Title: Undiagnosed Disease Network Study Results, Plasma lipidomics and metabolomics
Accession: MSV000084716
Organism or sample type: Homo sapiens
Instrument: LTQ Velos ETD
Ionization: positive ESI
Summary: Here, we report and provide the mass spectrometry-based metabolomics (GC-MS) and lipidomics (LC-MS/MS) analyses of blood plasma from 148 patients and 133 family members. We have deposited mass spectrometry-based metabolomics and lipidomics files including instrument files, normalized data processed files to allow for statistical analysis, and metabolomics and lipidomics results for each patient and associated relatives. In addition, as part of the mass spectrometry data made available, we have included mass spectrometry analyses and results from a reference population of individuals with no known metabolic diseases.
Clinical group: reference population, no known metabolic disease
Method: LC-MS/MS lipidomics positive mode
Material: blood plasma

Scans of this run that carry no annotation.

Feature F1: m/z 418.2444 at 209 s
mz 97.0266 intens 8 | mz 99.0465 intens 12 | mz 113.0433 intens 6 | mz 157.0522 intens 11 | mz 169.0443 intens 6 | mz 341.1346 intens 17 | mz 358.1362 intens 7 | mz 383.1371 intens 24 | mz 400.3447 intens 22 | mz 401.1812 intens 100

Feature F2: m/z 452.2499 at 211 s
mz 97.0734 intens 25 | mz 99.0614 intens 42 | mz 111.0449 intens 25 | mz 113.0391 intens 46 | mz 115.1333 intens 29 | mz 123.0397 intens 29 | mz 418.2657 intens 24 | mz 433.3429 intens 35 | mz 434.3262 intens 100 | mz 435.2618 intens 65

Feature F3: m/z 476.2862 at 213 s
mz 347.1720 intens 12 | mz 363.2173 intens 10 | mz 417.2577 intens 23 | mz 419.3011 intens 16 | mz 433.2397 intens 8 | mz 441.2387 intens 10 | mz 442.2066 intens 13 | mz 458.3651 intens 9 | mz 459.2439 intens 100 | mz 460.2374 intens 63

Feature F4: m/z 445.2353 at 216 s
mz 253.2724 intens 17 | mz 271.2096 intens 75 | mz 385.1438 intens 21 | mz 399.2217 intens 27 | mz 409.2661 intens 17 | mz 410.2292 intens 15 | mz 427.3027 intens 100 | mz 428.2630 intens 56 | mz 429.2021 intens 29 | mz 436.8428 intens 44

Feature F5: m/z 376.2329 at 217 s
mz 97.0368 intens 9 | mz 99.1190 intens 37 | mz 113.0317 intens 9 | mz 157.0725 intens 49 | mz 169.1389 intens 8 | mz 299.0583 intens 7 | mz 316.0988 intens 6 | mz 341.0846 intens 44 | mz 358.3317 intens 21 | mz 359.1322 intens 100

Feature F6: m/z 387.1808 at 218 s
mz 97.0702 intens 4 | mz 105.0752 intens 100 | mz 119.0176 intens 6 | mz 127.0214 intens 17 | mz 145.0084 intens 5 | mz 233.0639 intens 5 | mz 263.0810 intens 17 | mz 265.0874 intens 8 | mz 281.0888 intens 49 | mz 369.2286 intens 11

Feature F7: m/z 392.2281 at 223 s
mz 97.0847 intens 16 | mz 99.1323 intens 22 | mz 113.0410 intens 22 | mz 115.0455 intens 12 | mz 157.0304 intens 18 | mz 262.1647 intens 14 | mz 332.2946 intens 11 | mz 357.1800 intens 34 | mz 374.2257 intens 43 | mz 375.1242 intens 100

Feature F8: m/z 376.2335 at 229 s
mz 97.1035 intens 9 | mz 99.0209 intens 30 | mz 113.1312 intens 9 | mz 115.0955 intens 6 | mz 157.0083 intens 47 | mz 169.0855 intens 6 | mz 299.1566 intens 5 | mz 341.0806 intens 39 | mz 358.2801 intens 19 | mz 359.1573 intens 100

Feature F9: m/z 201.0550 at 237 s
mz 141.0181 intens 5 | mz 145.1647 intens 3 | mz 155.1520 intens 4 | mz 159.1141 intens 7 | mz 159.9972 intens 100 | mz 171.0743 intens 4 | mz 173.0628 intens 14 | mz 178.0498 intens 7 | mz 183.2112 intens 7 | mz 184.1692 intens 2

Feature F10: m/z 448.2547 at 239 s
mz 115.0725 intens 19 | mz 169.0575 intens 30 | mz 273.2075 intens 35 | mz 274.2197 intens 40 | mz 318.2009 intens 34 | mz 392.1367 intens 37 | mz 413.2279 intens 35 | mz 429.3985 intens 27 | mz 430.4037 intens 62 | mz 431.2068 intens 100

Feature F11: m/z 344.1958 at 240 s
mz 243.0670 intens 7 | mz 244.1269 intens 13 | mz 267.0034 intens 7 | mz 284.1632 intens 9 | mz 285.2216 intens 39 | mz 298.0707 intens 5 | mz 299.2050 intens 10 | mz 309.1913 intens 6 | mz 326.1705 intens 27 | mz 327.1593 intens 100

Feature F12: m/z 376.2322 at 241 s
mz 97.1364 intens 9 | mz 99.0707 intens 34 | mz 123.1215 intens 7 | mz 132.1385 intens 38 | mz 133.1527 intens 19 | mz 157.0439 intens 53 | mz 169.1045 intens 8 | mz 341.1238 intens 46 | mz 358.4402 intens 23 | mz 359.2196 intens 100

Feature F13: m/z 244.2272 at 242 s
mz 87.0953 intens 16 | mz 100.0693 intens 100 | mz 104.0789 intens 6 | mz 167.1154 intens 6 | mz 226.2397 intens 75 | mz 227.2247 intens 39

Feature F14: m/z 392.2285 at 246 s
mz 99.0555 intens 30 | mz 113.0441 intens 23 | mz 115.0491 intens 15 | mz 123.0718 intens 12 | mz 157.0523 intens 28 | mz 332.3040 intens 12 | mz 356.3935 intens 14 | mz 357.3185 intens 26 | mz 374.3002 intens 68 | mz 375.1967 intens 100

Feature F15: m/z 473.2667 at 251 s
mz 343.2133 intens 18 | mz 385.2828 intens 16 | mz 413.2534 intens 20 | mz 415.1926 intens 18 | mz 427.3355 intens 12 | mz 437.2762 intens 23 | mz 438.2859 intens 15 | mz 454.2937 intens 9 | mz 455.2991 intens 100 | mz 456.2740 intens 64

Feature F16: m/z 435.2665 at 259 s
mz 99.0531 intens 35 | mz 113.0694 intens 18 | mz 115.1491 intens 16 | mz 141.1313 intens 15 | mz 157.0393 intens 46 | mz 376.2364 intens 19 | mz 401.3330 intens 28 | mz 417.3203 intens 31 | mz 418.3463 intens 100 | mz 419.2352 intens 84

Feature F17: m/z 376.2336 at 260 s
mz 97.0092 intens 9 | mz 99.0209 intens 36 | mz 111.1315 intens 6 | mz 113.1061 intens 8 | mz 115.0776 intens 6 | mz 157.0316 intens 53 | mz 299.1613 intens 8 | mz 341.1203 intens 36 | mz 358.1513 intens 20 | mz 359.1306 intens 100

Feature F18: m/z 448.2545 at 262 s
mz 99.0260 intens 17 | mz 169.0697 intens 22 | mz 273.2830 intens 24 | mz 274.1983 intens 27 | mz 318.1979 intens 32 | mz 391.1272 intens 22 | mz 392.1094 intens 85 | mz 413.2315 intens 35 | mz 430.2966 intens 43 | mz 431.2005 intens 100

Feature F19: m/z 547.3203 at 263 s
mz 417.2210 intens 37 | mz 459.2533 intens 15 | mz 470.4460 intens 10 | mz 473.2783 intens 11 | mz 487.2133 intens 24 | mz 489.1952 intens 22 | mz 503.0173 intens 11 | mz 512.2772 intens 19 | mz 529.2380 intens 100 | mz 530.2573 intens 66

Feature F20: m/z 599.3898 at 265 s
mz 184.1140 intens 32 | mz 216.1175 intens 71 | mz 298.1583 intens 100 | mz 302.1577 intens 31 | mz 385.2620 intens 67 | mz 416.2338 intens 33 | mz 467.3539 intens 65 | mz 499.3264 intens 72 | mz 581.2520 intens 29 | mz 590.7697 intens 24

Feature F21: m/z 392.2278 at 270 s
mz 97.0402 intens 17 | mz 99.0393 intens 26 | mz 113.0455 intens 21 | mz 115.1497 intens 13 | mz 157.1219 intens 23 | mz 356.3941 intens 13 | mz 357.2114 intens 31 | mz 373.3352 intens 16 | mz 374.3022 intens 78 | mz 375.1924 intens 100

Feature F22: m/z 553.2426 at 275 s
mz 237.0554 intens 6 | mz 251.0984 intens 6 | mz 295.1441 intens 6 | mz 309.1200 intens 12 | mz 423.1889 intens 17 | mz 465.2266 intens 10 | mz 493.2317 intens 17 | mz 495.1960 intens 100 | mz 534.6275 intens 10 | mz 535.3369 intens 30

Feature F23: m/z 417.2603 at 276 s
mz 97.0827 intens 6 | mz 99.0334 intens 10 | mz 113.0881 intens 6 | mz 123.1035 intens 5 | mz 157.0614 intens 10 | mz 341.0379 intens 13 | mz 358.1181 intens 9 | mz 383.1362 intens 29 | mz 400.3650 intens 28 | mz 401.2011 intens 100

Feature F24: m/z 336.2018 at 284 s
mz 115.1348 intens 8 | mz 123.1032 intens 8 | mz 222.1917 intens 8 | mz 276.2023 intens 12 | mz 277.2314 intens 7 | mz 278.2352 intens 9 | mz 300.2799 intens 14 | mz 301.2191 intens 7 | mz 318.1876 intens 100 | mz 319.1983 intens 44

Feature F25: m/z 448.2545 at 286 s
mz 97.0661 intens 15 | mz 99.1200 intens 15 | mz 115.1284 intens 14 | mz 169.0590 intens 24 | mz 318.2176 intens 26 | mz 371.2785 intens 15 | mz 413.2649 intens 28 | mz 429.3716 intens 15 | mz 430.3894 intens 45 | mz 431.2380 intens 100

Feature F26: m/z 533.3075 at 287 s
mz 403.2715 intens 19 | mz 445.3487 intens 15 | mz 473.2100 intens 33 | mz 475.2480 intens 20 | mz 498.2878 intens 21 | mz 515.3159 intens 100 | mz 516.3062 intens 49 | mz 522.0482 intens 11 | mz 524.8160 intens 79 | mz 525.4367 intens 12

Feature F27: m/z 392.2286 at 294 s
mz 99.0339 intens 27 | mz 113.0806 intens 20 | mz 148.9699 intens 12 | mz 157.0577 intens 26 | mz 333.1633 intens 13 | mz 337.0516 intens 37 | mz 357.1532 intens 36 | mz 373.3129 intens 13 | mz 374.3062 intens 75 | mz 375.1467 intens 100

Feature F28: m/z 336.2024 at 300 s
mz 97.1127 intens 7 | mz 115.0813 intens 9 | mz 157.1300 intens 7 | mz 180.1668 intens 8 | mz 248.2283 intens 9 | mz 276.2232 intens 8 | mz 278.2737 intens 8 | mz 301.2624 intens 12 | mz 318.2531 intens 100 | mz 319.2632 intens 51

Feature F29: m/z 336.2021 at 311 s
mz 97.0777 intens 9 | mz 123.1253 intens 16 | mz 248.2284 intens 9 | mz 276.1358 intens 16 | mz 278.3207 intens 17 | mz 290.3514 intens 15 | mz 300.2867 intens 14 | mz 301.1978 intens 9 | mz 318.1641 intens 100 | mz 319.1036 intens 62

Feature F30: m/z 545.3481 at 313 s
mz 415.2065 intens 16 | mz 457.2105 intens 11 | mz 485.2776 intens 23 | mz 487.3192 intens 17 | mz 509.5136 intens 11 | mz 510.3027 intens 20 | mz 527.3297 intens 85 | mz 528.2635 intens 68 | mz 536.2416 intens 100 | mz 536.9039 intens 38

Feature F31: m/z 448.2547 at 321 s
mz 99.0371 intens 16 | mz 115.0588 intens 16 | mz 123.0534 intens 17 | mz 157.0567 intens 14 | mz 169.0811 intens 23 | mz 318.1669 intens 32 | mz 413.2144 intens 32 | mz 429.3889 intens 31 | mz 430.4724 intens 68 | mz 431.2695 intens 100

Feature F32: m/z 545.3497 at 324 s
mz 415.3091 intens 16 | mz 457.2139 intens 14 | mz 485.2403 intens 22 | mz 487.3362 intens 19 | mz 509.3726 intens 18 | mz 510.3272 intens 25 | mz 527.4072 intens 100 | mz 528.3051 intens 54 | mz 536.1848 intens 86 | mz 536.9175 intens 29

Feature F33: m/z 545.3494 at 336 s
mz 123.0414 intens 7 | mz 130.9271 intens 5 | mz 161.1006 intens 6 | mz 272.2591 intens 78 | mz 273.2619 intens 100 | mz 352.7966 intens 6 | mz 410.1289 intens 5 | mz 412.7200 intens 5

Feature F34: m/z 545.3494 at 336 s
mz 272.3282 intens 97 | mz 273.2733 intens 100 | mz 274.2428 intens 15 | mz 527.3023 intens 4

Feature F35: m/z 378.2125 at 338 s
mz 99.0578 intens 53 | mz 111.1342 intens 26 | mz 113.0750 intens 35 | mz 115.0841 intens 33 | mz 123.1289 intens 28 | mz 157.1306 intens 32 | mz 248.1807 intens 46 | mz 359.6790 intens 27 | mz 360.3769 intens 75 | mz 361.3087 intens 100

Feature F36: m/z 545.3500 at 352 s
mz 415.2165 intens 30 | mz 457.3187 intens 15 | mz 473.2877 intens 10 | mz 485.3884 intens 15 | mz 487.2646 intens 26 | mz 509.1151 intens 13 | mz 510.3083 intens 22 | mz 526.4326 intens 16 | mz 527.3654 intens 100 | mz 528.2927 intens 51

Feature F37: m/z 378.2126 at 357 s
mz 97.1235 intens 40 | mz 99.0659 intens 47 | mz 111.1202 intens 31 | mz 113.1261 intens 36 | mz 115.1486 intens 45 | mz 141.0888 intens 35 | mz 157.0992 intens 55 | mz 318.1600 intens 28 | mz 360.2972 intens 100 | mz 361.2683 intens 94

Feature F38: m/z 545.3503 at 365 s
mz 383.3611 intens 12 | mz 415.3448 intens 23 | mz 485.3704 intens 21 | mz 487.3388 intens 16 | mz 501.4586 intens 15 | mz 509.4086 intens 18 | mz 510.3208 intens 28 | mz 526.4845 intens 49 | mz 527.3759 intens 100 | mz 528.2482 intens 68

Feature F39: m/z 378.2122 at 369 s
mz 97.0582 intens 34 | mz 99.0050 intens 48 | mz 111.1330 intens 27 | mz 113.1357 intens 31 | mz 115.0351 intens 34 | mz 157.1179 intens 39 | mz 248.1920 intens 27 | mz 359.4062 intens 26 | mz 360.2720 intens 100 | mz 361.1469 intens 88

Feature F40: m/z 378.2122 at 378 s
mz 99.1151 intens 29 | mz 101.0811 intens 18 | mz 113.1184 intens 18 | mz 115.0882 intens 23 | mz 123.1662 intens 23 | mz 157.0784 intens 18 | mz 248.0476 intens 24 | mz 360.2570 intens 84 | mz 361.2115 intens 50 | mz 378.2118 intens 100

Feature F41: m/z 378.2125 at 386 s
mz 97.0528 intens 44 | mz 99.0320 intens 43 | mz 113.0247 intens 31 | mz 115.1259 intens 29 | mz 123.1148 intens 22 | mz 141.0852 intens 22 | mz 157.0441 intens 36 | mz 248.1464 intens 33 | mz 360.2946 intens 100 | mz 361.1756 intens 73

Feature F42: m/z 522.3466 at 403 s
mz 184.0616 intens 78 | mz 185.0461 intens 35 | mz 186.0760 intens 20 | mz 502.3784 intens 5 | mz 503.4428 intens 20 | mz 504.3795 intens 100 | mz 505.3507 intens 3

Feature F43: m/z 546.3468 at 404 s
mz 104.1069 intens 42 | mz 105.1102 intens 13 | mz 184.0735 intens 100 | mz 185.0771 intens 33 | mz 186.0778 intens 18 | mz 527.3340 intens 5 | mz 528.3359 intens 8 | mz 546.3455 intens 14

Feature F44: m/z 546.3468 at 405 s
mz 184.0593 intens 29 | mz 185.0460 intens 9 | mz 186.0538 intens 3 | mz 526.4803 intens 3 | mz 527.3416 intens 100 | mz 528.3278 intens 67 | mz 529.3517 intens 15 | mz 546.3459 intens 3

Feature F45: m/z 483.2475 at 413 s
mz 104.1069 intens 33 | mz 146.9819 intens 23 | mz 184.0735 intens 82 | mz 185.0772 intens 5 | mz 299.2587 intens 2 | mz 337.2743 intens 12 | mz 439.2230 intens 3 | mz 464.3139 intens 9 | mz 465.3176 intens 3 | mz 483.2489 intens 100

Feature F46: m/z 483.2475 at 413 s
mz 104.1070 intens 13 | mz 146.9804 intens 7 | mz 184.1009 intens 36 | mz 185.0906 intens 3 | mz 337.3305 intens 5 | mz 359.2859 intens 7 | mz 439.3117 intens 2 | mz 464.3745 intens 100 | mz 465.3615 intens 44

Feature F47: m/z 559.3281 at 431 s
mz 165.0771 intens 5 | mz 209.1434 intens 5 | mz 235.0692 intens 14 | mz 291.2559 intens 14 | mz 335.2111 intens 9 | mz 417.1642 intens 46 | mz 525.1542 intens 11 | mz 541.5768 intens 8 | mz 542.6002 intens 29 | mz 543.3833 intens 100

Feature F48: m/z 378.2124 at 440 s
mz 99.0867 intens 33 | mz 113.0977 intens 25 | mz 115.0342 intens 29 | mz 157.0540 intens 30 | mz 248.2068 intens 26 | mz 318.1295 intens 22 | mz 343.2553 intens 17 | mz 359.2107 intens 26 | mz 360.2648 intens 100 | mz 361.2606 intens 67

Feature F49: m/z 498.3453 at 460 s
mz 104.1161 intens 9 | mz 184.0987 intens 35 | mz 185.0733 intens 13 | mz 186.0764 intens 6 | mz 478.4452 intens 5 | mz 479.3906 intens 97 | mz 480.3685 intens 100 | mz 498.3503 intens 3

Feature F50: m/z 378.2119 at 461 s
mz 97.0390 intens 32 | mz 99.0732 intens 48 | mz 113.1510 intens 25 | mz 115.1111 intens 26 | mz 156.9967 intens 44 | mz 248.2027 intens 28 | mz 343.2005 intens 28 | mz 359.3965 intens 30 | mz 360.2492 intens 100 | mz 361.2147 intens 90

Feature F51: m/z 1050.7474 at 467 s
mz 104.1070 intens 58 | mz 184.0737 intens 100 | mz 185.0773 intens 3 | mz 258.1106 intens 3 | mz 504.3461 intens 9 | mz 511.3896 intens 9 | mz 522.3569 intens 48 | mz 523.3596 intens 9 | mz 529.4000 intens 48 | mz 530.4034 intens 8

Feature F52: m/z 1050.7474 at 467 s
mz 504.3324 intens 15 | mz 511.3950 intens 14 | mz 522.3622 intens 100 | mz 523.3534 intens 3 | mz 528.6172 intens 7 | mz 529.3660 intens 97 | mz 536.3447 intens 7 | mz 543.4010 intens 7 | mz 625.4208 intens 40 | mz 632.4878 intens 41

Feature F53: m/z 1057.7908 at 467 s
mz 104.1070 intens 51 | mz 125.0001 intens 2 | mz 184.0737 intens 81 | mz 258.1106 intens 3 | mz 346.3341 intens 2 | mz 511.3892 intens 17 | mz 529.3998 intens 100 | mz 530.4007 intens 3

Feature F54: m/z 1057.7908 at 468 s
mz 511.4336 intens 15 | mz 528.7402 intens 5 | mz 529.4572 intens 100 | mz 530.4119 intens 3 | mz 543.4543 intens 7 | mz 632.5177 intens 43

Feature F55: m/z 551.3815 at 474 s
mz 491.2790 intens 5 | mz 492.3617 intens 100 | mz 493.3892 intens 3 | mz 515.4097 intens 2 | mz 532.5497 intens 2 | mz 533.4683 intens 10

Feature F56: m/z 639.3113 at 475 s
mz 337.0239 intens 3 | mz 338.0273 intens 4 | mz 393.0869 intens 5 | mz 394.0902 intens 8 | mz 395.0922 intens 7 | mz 526.1843 intens 16 | mz 527.1870 intens 30 | mz 582.2465 intens 28 | mz 583.2495 intens 100 | mz 639.3121 intens 16

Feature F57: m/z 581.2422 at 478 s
mz 525.3389 intens 100 | mz 526.1061 intens 42

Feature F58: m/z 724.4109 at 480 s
mz 636.7546 intens 29 | mz 638.5482 intens 63 | mz 650.3293 intens 42 | mz 666.5179 intens 41 | mz 689.5640 intens 48 | mz 690.7294 intens 32 | mz 705.5722 intens 29 | mz 706.5851 intens 100 | mz 707.6319 intens 93 | mz 716.1741 intens 72

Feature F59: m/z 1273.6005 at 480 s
mz 337.0264 intens 7 | mz 393.0880 intens 13 | mz 469.0811 intens 7 | mz 482.9226 intens 7 | mz 525.1837 intens 24 | mz 581.2437 intens 100 | mz 629.5973 intens 6 | mz 637.3062 intens 26 | mz 760.0496 intens 6 | mz 794.7076 intens 6

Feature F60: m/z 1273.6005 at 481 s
mz 525.1967 intens 11 | mz 581.2999 intens 36 | mz 637.3770 intens 100
